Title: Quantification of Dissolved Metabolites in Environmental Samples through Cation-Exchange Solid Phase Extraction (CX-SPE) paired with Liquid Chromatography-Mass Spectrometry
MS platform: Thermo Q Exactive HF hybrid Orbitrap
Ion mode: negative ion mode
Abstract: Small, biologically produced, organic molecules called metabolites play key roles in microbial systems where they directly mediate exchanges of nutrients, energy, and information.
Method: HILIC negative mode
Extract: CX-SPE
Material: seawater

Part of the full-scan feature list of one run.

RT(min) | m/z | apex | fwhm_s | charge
0.81 | 147.075 | 3.5e4 | 8 | -
0.82 | 242.105 | 5.7e4 | 8 | -
0.82 | 159.030 | 5.5e4 | 5 | -
0.84 | 141.000 | 1.8e5 | 47 | -
0.84 | 224.013 | 1.2e5 | 84 | -
0.84 | 281.249 | 5.3e4 | 54 | -
0.84 | 119.946 | 4.2e4 | 7 | -
0.84 | 170.027 | 3.5e4 | 18 | -
0.85 | 227.058 | 5.0e4 | 12 | -
0.87 | 227.233 | 4.9e4 | 8 | -
0.88 | 61.027 | 6.8e4 | 12 | -
0.88 | 420.171 | 5.1e4 | 55 | -
0.88 | 386.183 | 4.0e4 | 68 | -
0.88 | 166.014 | 3.8e4 | 49 | -
0.88 | 136.942 | 3.6e4 | 21 | -
0.90 | 122.967 | 1.5e5 | 98 | -
0.90 | 187.098 | 8.3e4 | 49 | -
0.90 | 218.105 | 5.9e4 | 27 | -
0.92 | 116.934 | 1.7e5 | 18 | -
0.92 | 256.087 | 1.4e5 | 68 | -
0.92 | 156.066 | 6.9e4 | 57 | -
0.92 | 100.960 | 5.1e4 | 54 | -
0.93 | 187.062 | 2.8e5 | 5 | -
0.93 | 97.040 | 2.8e5 | 17 | -
0.93 | 202.074 | 2.8e5 | 5 | -
0.93 | 174.078 | 2.7e5 | 7 | -
0.93 | 200.094 | 2.6e5 | 6 | -
0.93 | 161.046 | 2.6e5 | 5 | -
0.93 | 67.029 | 2.5e5 | 5 | -
0.93 | 225.089 | 2.5e5 | 5 | -
0.93 | 184.062 | 2.5e5 | 6 | -
0.93 | 160.062 | 2.4e5 | 5 | -
0.93 | 190.073 | 2.4e5 | 6 | -
0.93 | 210.079 | 2.2e5 | 7 | -
0.93 | 104.024 | 2.2e5 | 5 | -
0.93 | 158.047 | 2.2e5 | 5 | -
0.93 | 165.078 | 2.1e5 | 5 | -
0.93 | 183.067 | 2.1e5 | 7 | -
0.93 | 216.089 | 2.1e5 | 7 | -
0.93 | 160.051 | 2.0e5 | 8 | -
